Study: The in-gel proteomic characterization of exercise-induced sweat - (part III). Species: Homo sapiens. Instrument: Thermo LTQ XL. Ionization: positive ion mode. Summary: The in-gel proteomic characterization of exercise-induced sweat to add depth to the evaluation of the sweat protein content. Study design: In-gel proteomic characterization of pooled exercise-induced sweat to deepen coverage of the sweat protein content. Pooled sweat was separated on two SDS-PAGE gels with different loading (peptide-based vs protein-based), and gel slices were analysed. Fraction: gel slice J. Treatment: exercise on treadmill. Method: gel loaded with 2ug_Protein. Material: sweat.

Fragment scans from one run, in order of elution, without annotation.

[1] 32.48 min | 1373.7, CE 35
large [over 10%]	560.5 / 649.4 / 666.5 / 667.4 / 689.4 / 796.5 / 802.6 / 883.6 / 991.6 / 992.6 / 1009.7 / 1010.6 / 1012.7 / 1027.6 / 1105.7 / 1122.6 / 1123.5 / 1140.6 / 1209.6 / 1227.6 / 1229.8 / 1337.8 / 1338.9 / 1355.8 / 1356.9
small [up to 10%]	911.5 / 974.6 / 1172.7

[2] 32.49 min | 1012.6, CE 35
large [over 10%]	453.3 / 522.2 / 524.4 / 550.2 / 560.6 / 567.4 / 621.4 / 638.5 / 648.5 / 649.4 / 666.5 / 689.5 / 734.6 / 751.6 / 762.5 / 779.5 / 802.6 / 849.6 / 866.5 / 890.5 / 984.7 / 993.8 / 994.7 / 995.7
small [up to 10%]	456.2 / 536.4 / 761.6 / 848.6

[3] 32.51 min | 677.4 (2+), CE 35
large [over 10%]	461.7 / 480.3 / 517.9 / 554.9 / 564.0 / 575.5 / 579.3 / 610.1 / 612.6 / 613.5 / 619.0 / 628.0 / 654.6 / 658.6 / 659.4 / 667.7 / 668.4 / 712.3 / 713.2 / 775.6 / 808.3 / 809.2 / 822.6 / 874.6 / 921.5 / 989.5 / 1034.6 / 1149.8

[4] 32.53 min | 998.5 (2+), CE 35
large [over 10%]	488.2 / 712.3 / 741.6 / 742.6 / 792.0 / 854.7 / 855.7 / 953.5 / 980.9 / 1024.7 / 1095.8 / 1096.8 / 1123.5 / 1210.8 / 1211.8 / 1236.6 / 1254.6 / 1422.9 / 1423.9 / 1689.9 / 1708.0
small [up to 10%]	289.1 / 555.4 / 792.7 / 877.8 / 900.4 / 954.6 / 980.1

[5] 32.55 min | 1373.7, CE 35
large [over 10%]	560.4 / 649.4 / 666.5 / 667.5 / 685.4 / 689.5 / 796.4 / 802.5 / 814.5 / 866.5 / 991.7 / 992.6 / 1009.5 / 1010.5 / 1012.7 / 1027.6 / 1105.8 / 1122.7 / 1123.6 / 1140.6 / 1209.7 / 1227.7 / 1229.7 / 1337.9 / 1338.8 / 1355.8 / 1356.8
small [up to 10%]	911.5

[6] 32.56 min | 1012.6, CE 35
large [over 10%]	453.3 / 522.3 / 536.4 / 550.3 / 560.4 / 567.5 / 621.5 / 638.5 / 648.5 / 649.4 / 665.8 / 666.5 / 689.5 / 734.5 / 751.5 / 761.6 / 762.5 / 779.5 / 802.6 / 849.6 / 866.6 / 884.8 / 993.7 / 994.6 / 995.7
small [up to 10%]	524.3 / 736.4 / 753.5

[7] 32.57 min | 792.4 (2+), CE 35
large [over 10%]	289.2 / 548.7 / 606.2 / 613.3 / 663.4 / 664.2 / 711.5 / 712.4 / 729.3 / 741.6 / 742.6 / 774.5 / 775.2 / 783.1 / 783.7 / 824.5 / 842.4 / 854.7 / 855.7 / 953.7 / 954.7 / 1024.8 / 1095.8 / 1096.8 / 1278.8 / 1295.8
small [up to 10%]	542.1 / 630.3

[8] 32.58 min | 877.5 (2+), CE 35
large [over 10%]	289.3 / 711.9 / 712.7 / 741.6 / 742.6 / 783.6 / 791.9 / 792.7 / 854.7 / 855.7 / 859.8 / 953.7 / 1012.5 / 1024.8 / 1095.9 / 1096.9 / 1422.9 / 1423.9 / 1465.9
small [up to 10%]	488.2 / 606.2 / 724.7 / 899.5 / 954.7 / 994.6 / 1025.9 / 1210.8 / 1211.8

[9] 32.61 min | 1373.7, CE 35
large [over 10%]	560.5 / 649.4 / 666.6 / 667.4 / 689.6 / 796.3 / 802.6 / 911.5 / 991.6 / 992.6 / 1009.5 / 1010.6 / 1012.6 / 1027.6 / 1105.6 / 1122.6 / 1123.6 / 1140.6 / 1209.8 / 1227.7 / 1229.7 / 1245.7 / 1337.8 / 1338.8 / 1355.8 / 1356.9
small [up to 10%]	814.6 / 974.6

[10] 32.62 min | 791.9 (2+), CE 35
large [over 10%]	289.2 / 488.2 / 606.2 / 613.3 / 663.8 / 712.3 / 729.4 / 741.6 / 742.6 / 774.3 / 775.3 / 783.6 / 842.5 / 854.6 / 855.7 / 953.8 / 1024.8 / 1095.8 / 1295.7
small [up to 10%]	470.2 / 548.4 / 549.2 / 711.4 / 783.0 / 824.5 / 954.7 / 1025.8 / 1096.8

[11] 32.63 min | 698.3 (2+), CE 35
large [over 10%]	234.3 / 626.5 / 666.1 / 680.4 / 681.1 / 689.4 / 836.5 / 1012.7 / 1021.6 / 1034.7 / 1035.7 / 1049.7 / 1134.7 / 1162.7 / 1163.8 / 1249.8 / 1250.7
small [up to 10%]	511.5 / 560.5 / 627.1 / 671.7 / 683.4 / 690.1 / 824.7 / 950.6 / 1050.7 / 1231.9 / 1267.8

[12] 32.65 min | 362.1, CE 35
large [over 10%]	219.1 / 271.1 / 334.1 / 344.1 / 345.1
small [up to 10%]	133.1 / 179.1 / 201.1 / 218.0 / 253.1 / 316.1 / 317.1 / 326.0 / 327.1

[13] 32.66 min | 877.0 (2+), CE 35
large [over 10%]	711.5 / 712.4 / 741.6 / 742.6 / 792.4 / 854.7 / 855.7 / 860.0 / 953.8 / 1012.6 / 1095.8 / 1096.8 / 1422.9 / 1423.9
small [up to 10%]	289.2 / 488.2 / 606.3 / 658.3 / 724.6 / 783.5 / 899.5 / 954.8 / 994.6 / 1024.7 / 1025.9 / 1211.0 / 1211.9 / 1465.8

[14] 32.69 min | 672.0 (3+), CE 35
large [over 10%]	712.2 / 800.7 / 801.7 / 886.7
small [up to 10%]	367.2 / 395.1 / 713.4 / 799.9

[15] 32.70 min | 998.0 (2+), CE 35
large [over 10%]	741.6 / 742.6 / 854.6 / 855.7 / 877.3 / 933.9 / 953.7 / 980.8 / 1024.7 / 1095.8 / 1096.8 / 1123.5 / 1210.8 / 1254.7 / 1423.0 / 1424.0
small [up to 10%]	488.3 / 555.2 / 606.2 / 711.8 / 792.0 / 792.6 / 882.2 / 1141.6 / 1211.8 / 1236.6 / 1690.0 / 1708.0

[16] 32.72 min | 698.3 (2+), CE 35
large [over 10%]	234.2 / 511.6 / 560.3 / 626.7 / 665.9 / 680.5 / 681.2 / 683.5 / 689.4 / 824.6 / 836.5 / 1012.8 / 1034.7 / 1035.7 / 1049.6 / 1134.6 / 1162.8 / 1163.8 / 1249.7 / 1251.0 / 1267.9
small [up to 10%]	384.3 / 582.5 / 685.7 / 690.1 / 1021.7 / 1050.6 / 1231.8

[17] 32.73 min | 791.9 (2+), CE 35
large [over 10%]	488.2 / 548.5 / 606.0 / 613.2 / 663.5 / 664.1 / 712.3 / 729.3 / 741.6 / 742.6 / 774.5 / 775.3 / 783.4 / 842.4 / 854.7 / 855.7 / 953.8 / 954.7 / 1024.8 / 1095.8
small [up to 10%]	289.3 / 549.2 / 606.6 / 630.3 / 711.5 / 1025.9 / 1096.8 / 1295.7

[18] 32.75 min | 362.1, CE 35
large [over 10%]	219.1 / 271.2 / 334.1 / 344.1 / 345.1
small [up to 10%]	132.9 / 179.1 / 201.0 / 218.0 / 253.1 / 316.1 / 317.1 / 326.5 / 327.2

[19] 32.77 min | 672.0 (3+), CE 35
large [over 10%]	712.2 / 801.7 / 886.8
small [up to 10%]	367.2 / 395.1

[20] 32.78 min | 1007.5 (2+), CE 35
large [over 10%]	712.2 / 741.6 / 742.6 / 801.8 / 854.7 / 886.8 / 990.1 / 1095.8 / 1096.9 / 1210.9 / 1422.9
small [up to 10%]	507.3 / 531.5 / 548.6 / 606.1 / 724.6 / 855.7 / 943.3 / 953.8 / 972.5 / 990.7 / 1043.4 / 1142.5 / 1160.6 / 1255.7 / 1273.7 / 1424.0 / 1602.0

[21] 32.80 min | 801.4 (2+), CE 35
large [over 10%]	606.1 / 741.6 / 742.6 / 748.3 / 854.7 / 953.7 / 1024.8
small [up to 10%]	328.1 / 507.2 / 531.5 / 548.6 / 649.3 / 663.7 / 724.6 / 730.3 / 855.7 / 861.4 / 954.8 / 1095.8

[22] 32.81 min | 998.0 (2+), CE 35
large [over 10%]	741.6 / 742.6 / 792.4 / 854.7 / 877.3 / 953.7 / 980.9 / 1024.6 / 1095.8 / 1096.9 / 1123.4 / 1210.8 / 1254.7 / 1423.0 / 1424.0
small [up to 10%]	488.3 / 555.2 / 606.2 / 711.9 / 855.8 / 900.5 / 933.9 / 980.1 / 1025.6 / 1141.6 / 1211.8 / 1236.6 / 1690.0

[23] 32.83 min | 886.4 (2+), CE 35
large [over 10%]	712.3 / 741.6 / 742.6 / 801.5 / 854.7 / 953.8 / 1024.8 / 1031.5 / 1095.8
small [up to 10%]	328.2 / 507.2 / 531.4 / 605.9 / 724.6 / 748.3 / 802.2 / 855.8 / 868.9 / 900.4 / 918.4 / 1013.5 / 1210.9 / 1423.0

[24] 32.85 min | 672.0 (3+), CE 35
large [over 10%]	712.3 / 801.7 / 886.5
small [up to 10%]	367.2 / 395.2 / 887.2

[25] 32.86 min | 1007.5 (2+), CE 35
large [over 10%]	712.2 / 741.6 / 742.6 / 801.7 / 854.7 / 990.3 / 1043.4 / 1095.8 / 1142.5 / 1210.9 / 1422.9
small [up to 10%]	507.2 / 531.5 / 605.9 / 724.6 / 855.7 / 886.5 / 919.5 / 943.8 / 953.8 / 989.5 / 1024.9 / 1096.9 / 1211.8 / 1255.6 / 1273.6 / 1423.9 / 1602.0

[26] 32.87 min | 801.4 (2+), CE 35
large [over 10%]	606.1 / 663.7 / 741.6 / 742.7 / 748.3 / 854.7 / 953.8 / 1024.7
small [up to 10%]	507.2 / 531.4 / 548.5 / 631.3 / 649.3 / 724.6 / 730.3 / 783.4 / 855.7 / 861.4 / 954.7 / 1095.8

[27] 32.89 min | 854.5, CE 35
large [over 10%]	680.5 / 794.7 / 819.7 / 820.7 / 836.6 / 837.7
small [up to 10%]	452.5 / 514.2 / 531.4 / 548.5 / 644.5 / 681.6 / 697.6 / 698.6 / 707.5 / 776.8 / 777.7

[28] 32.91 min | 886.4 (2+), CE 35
large [over 10%]	712.2 / 741.6 / 801.5 / 854.8 / 953.7 / 1024.7 / 1095.8
small [up to 10%]	328.1 / 507.1 / 531.4 / 605.9 / 724.6 / 730.4 / 742.7 / 748.3 / 802.2 / 854.2 / 855.7 / 869.3 / 900.5 / 918.4 / 1013.6 / 1031.5 / 1096.8 / 1422.9

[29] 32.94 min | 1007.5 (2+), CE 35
large [over 10%]	606.1 / 712.2 / 741.6 / 742.6 / 801.8 / 854.7 / 886.8 / 990.0 / 990.8 / 1095.8 / 1096.8 / 1142.4 / 1210.8 / 1423.0
small [up to 10%]	507.3 / 531.5 / 548.6 / 724.6 / 855.6 / 919.5 / 943.4 / 953.8 / 1043.6 / 1160.5 / 1255.5 / 1273.6 / 1424.0 / 1602.1

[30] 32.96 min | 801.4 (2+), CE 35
large [over 10%]	606.1 / 741.6 / 742.7 / 748.3 / 854.7 / 953.7 / 1024.8
small [up to 10%]	507.1 / 548.4 / 649.3 / 663.5 / 730.3 / 743.8 / 782.4 / 783.4 / 855.7 / 861.4 / 1095.8

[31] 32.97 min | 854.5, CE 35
large [over 10%]	680.5 / 794.6 / 819.7 / 820.6 / 836.7 / 837.7
small [up to 10%]	452.4 / 471.4 / 514.5 / 531.6 / 548.5 / 644.5 / 681.5 / 697.5 / 698.5 / 707.5 / 724.5 / 741.5 / 776.7 / 777.6 / 836.0

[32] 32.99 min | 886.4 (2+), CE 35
large [over 10%]	712.2 / 741.6 / 742.6 / 801.5 / 802.3 / 854.6 / 855.7 / 953.7 / 1024.8 / 1031.5 / 1095.8
small [up to 10%]	507.2 / 531.4 / 606.1 / 724.6 / 869.1 / 918.5 / 954.8 / 1013.5 / 1025.7 / 1096.8 / 1423.0

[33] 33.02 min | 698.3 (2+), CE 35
large [over 10%]	234.2 / 511.5 / 560.5 / 626.6 / 666.2 / 671.8 / 679.8 / 680.9 / 688.9 / 689.8 / 824.6 / 836.5 / 950.5 / 1012.7 / 1021.7 / 1034.7 / 1035.8 / 1049.5 / 1050.6 / 1134.7 / 1162.7 / 1163.7 / 1231.8 / 1249.8 / 1267.8
small [up to 10%]	384.1 / 683.5 / 1250.8

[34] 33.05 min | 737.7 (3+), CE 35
large [over 10%]	403.3 / 516.5 / 560.8 / 589.6 / 646.6 / 663.5 / 702.2 / 711.3 / 726.5 / 766.7 / 775.0 / 791.6 / 840.2 / 848.9 / 878.6 / 896.7 / 905.0 / 905.6 / 962.3 / 989.3 / 991.7 / 997.6 / 998.2 / 1024.5 / 1025.2 / 1033.4 / 1091.7 / 1120.8

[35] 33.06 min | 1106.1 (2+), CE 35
large [over 10%]	403.2 / 551.5 / 663.4 / 664.5 / 779.5 / 791.5 / 861.6 / 878.6 / 920.5 / 956.7 / 991.6 / 997.6 / 1074.7 / 1088.9 / 1091.6 / 1202.7 / 1220.7 / 1291.7 / 1333.8 / 1420.7 / 1432.9 / 1547.9 / 1548.9 / 1660.9 / 1695.8 / 1775.0 / 1809.0 / 1923.1

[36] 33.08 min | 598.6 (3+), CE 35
large [over 10%]	367.2 / 460.5 / 514.2 / 518.1 / 530.9 / 536.9 / 574.7 / 580.9 / 586.9 / 632.1 / 696.6
small [up to 10%]	385.1 / 425.0 / 496.2 / 629.3 / 687.7 / 742.3 / 752.2 / 761.1

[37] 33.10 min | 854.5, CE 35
large [over 10%]	680.4 / 794.5 / 819.6 / 820.6 / 836.6 / 837.6
small [up to 10%]	452.4 / 471.5 / 514.5 / 531.5 / 548.5 / 644.5 / 663.5 / 681.5 / 697.5 / 698.6 / 707.5 / 724.6 / 741.6 / 776.6 / 777.6

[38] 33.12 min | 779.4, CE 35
large [over 10%]	480.3 / 534.3 / 551.3 / 647.5 / 664.4 / 666.5 / 734.5 / 744.5 / 751.5 / 761.4 / 762.5
small [up to 10%]	347.4 / 437.3 / 552.4 / 591.4 / 619.4 / 631.4 / 636.4 / 646.6 / 648.5 / 649.4 / 650.4 / 665.6 / 707.5 / 733.6 / 743.7

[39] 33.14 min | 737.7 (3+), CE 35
large [over 10%]	403.3 / 516.4 / 561.0 / 646.7 / 663.6 / 664.5 / 702.3 / 711.2 / 726.5 / 766.6 / 774.9 / 791.6 / 839.9 / 848.7 / 878.6 / 896.8 / 905.0 / 905.6 / 962.3 / 989.1 / 991.8 / 997.8 / 1024.9 / 1033.1 / 1033.7 / 1074.7 / 1091.6 / 1120.7

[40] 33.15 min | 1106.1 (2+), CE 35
large [over 10%]	551.4 / 663.6 / 664.4 / 779.5 / 861.5 / 878.5 / 956.6 / 957.3 / 991.7 / 997.9 / 1088.6 / 1089.3 / 1091.7 / 1092.7 / 1220.7 / 1221.9 / 1333.9 / 1334.9 / 1420.8 / 1432.8 / 1433.8 / 1547.9 / 1548.9 / 1660.9 / 1775.0 / 1776.1 / 1809.1 / 1810.1

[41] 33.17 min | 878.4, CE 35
large [over 10%]	551.4 / 664.4 / 712.5 / 741.6 / 742.6 / 761.4 / 764.7 / 765.5 / 779.4 / 833.5 / 843.6 / 850.5 / 855.7 / 860.6 / 861.6
small [up to 10%]	579.4 / 650.5 / 666.4 / 692.5 / 743.6 / 747.4 / 748.5 / 749.6 / 762.4 / 763.5 / 792.8 / 832.6 / 854.7

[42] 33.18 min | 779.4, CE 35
large [over 10%]	480.4 / 534.4 / 551.4 / 647.4 / 664.5 / 666.5 / 734.5 / 744.4 / 751.5 / 761.4 / 762.4
small [up to 10%]	252.1 / 437.3 / 552.5 / 591.4 / 593.5 / 619.5 / 631.3 / 636.6 / 646.4 / 648.4 / 649.4 / 650.5 / 665.6 / 690.5 / 707.6 / 733.5 / 743.4

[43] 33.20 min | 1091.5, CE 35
large [over 10%]	403.3 / 516.4 / 557.4 / 663.5 / 671.5 / 672.5 / 769.6 / 774.6 / 786.4 / 791.5 / 798.5 / 815.5 / 822.5 / 839.6 / 840.5 / 856.7 / 857.6 / 874.6 / 910.6 / 911.6 / 920.7 / 927.7 / 928.6 / 945.5 / 1056.6 / 1073.0 / 1073.9 / 1074.7

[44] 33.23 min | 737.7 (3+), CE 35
large [over 10%]	403.3 / 516.4 / 546.6 / 560.9 / 663.5 / 702.5 / 711.2 / 726.6 / 766.6 / 775.2 / 791.6 / 839.9 / 848.6 / 878.6 / 896.6 / 905.3 / 962.0 / 989.3 / 991.6 / 997.6 / 998.2 / 1024.5 / 1025.2 / 1033.4 / 1034.5 / 1074.6 / 1091.6 / 1120.7

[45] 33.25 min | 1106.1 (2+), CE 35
large [over 10%]	417.4 / 530.5 / 664.5 / 677.4 / 779.5 / 788.5 / 805.6 / 857.5 / 878.6 / 911.5 / 928.5 / 956.6 / 991.6 / 1024.4 / 1087.9 / 1088.8 / 1089.7 / 1091.7 / 1220.7 / 1333.8 / 1420.9 / 1432.8 / 1547.9 / 1549.0 / 1660.9 / 1696.0 / 1775.0 / 1809.0

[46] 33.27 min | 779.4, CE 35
large [over 10%]	480.3 / 534.4 / 551.4 / 664.5 / 666.4 / 734.5 / 744.5 / 751.6 / 761.5 / 762.5
small [up to 10%]	252.1 / 347.3 / 437.3 / 533.4 / 552.4 / 591.3 / 619.5 / 646.4 / 647.4 / 648.5 / 649.4 / 650.5 / 665.6 / 707.7 / 733.7 / 743.5

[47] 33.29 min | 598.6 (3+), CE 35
large [over 10%]	367.3 / 496.2 / 514.4 / 517.8 / 536.7 / 574.5 / 580.6 / 586.8 / 589.7 / 631.9 / 696.5
small [up to 10%]	385.2 / 424.8 / 447.2 / 460.3 / 484.2 / 485.1 / 524.7 / 530.7 / 560.9 / 562.6 / 576.7 / 581.3 / 588.2 / 629.3 / 687.6 / 742.3 / 761.0

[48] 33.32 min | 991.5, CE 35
large [over 10%]	664.5 / 805.6 / 860.6 / 878.6 / 892.6 / 946.7 / 956.6 / 963.7 / 973.0 / 973.7 / 974.7
small [up to 10%]	480.4 / 551.4 / 649.4 / 666.3 / 692.5 / 761.5 / 763.6 / 764.6 / 777.6 / 779.5 / 850.5 / 861.6 / 862.7 / 876.7 / 945.9 / 955.7 / 963.0

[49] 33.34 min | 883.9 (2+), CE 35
large [over 10%]	419.3 / 662.5 / 749.5 / 750.5 / 862.6 / 866.3 / 975.7 / 1000.6 / 1001.6 / 1018.5 / 1330.6 / 1331.7 / 1348.7
small [up to 10%]	605.4 / 663.6 / 731.6 / 732.5 / 774.4 / 857.3 / 863.6 / 867.1 / 870.3 / 982.6 / 1000.0 / 1019.5 / 1087.6 / 1105.6 / 1349.7

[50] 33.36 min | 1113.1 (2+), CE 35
large [over 10%]	417.3 / 664.4 / 779.5 / 805.6 / 860.5 / 861.5 / 878.5 / 879.7 / 934.6 / 955.4 / 963.9 / 991.7 / 992.7 / 1048.6 / 1088.7 / 1095.5 / 1096.4 / 1234.8 / 1235.8 / 1347.8 / 1348.8 / 1446.9 / 1448.0 / 1561.9 / 1562.9 / 1675.0 / 1789.2 / 1809.1

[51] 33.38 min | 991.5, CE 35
large [over 10%]	551.5 / 664.5 / 763.5 / 805.5 / 860.8 / 878.0 / 878.6 / 892.5 / 946.6 / 956.6 / 963.5 / 973.0 / 973.8 / 974.7
small [up to 10%]	480.4 / 649.5 / 692.6 / 761.5 / 764.5 / 765.4 / 777.6 / 779.5 / 859.9 / 861.6 / 862.6 / 876.6 / 945.6 / 955.6
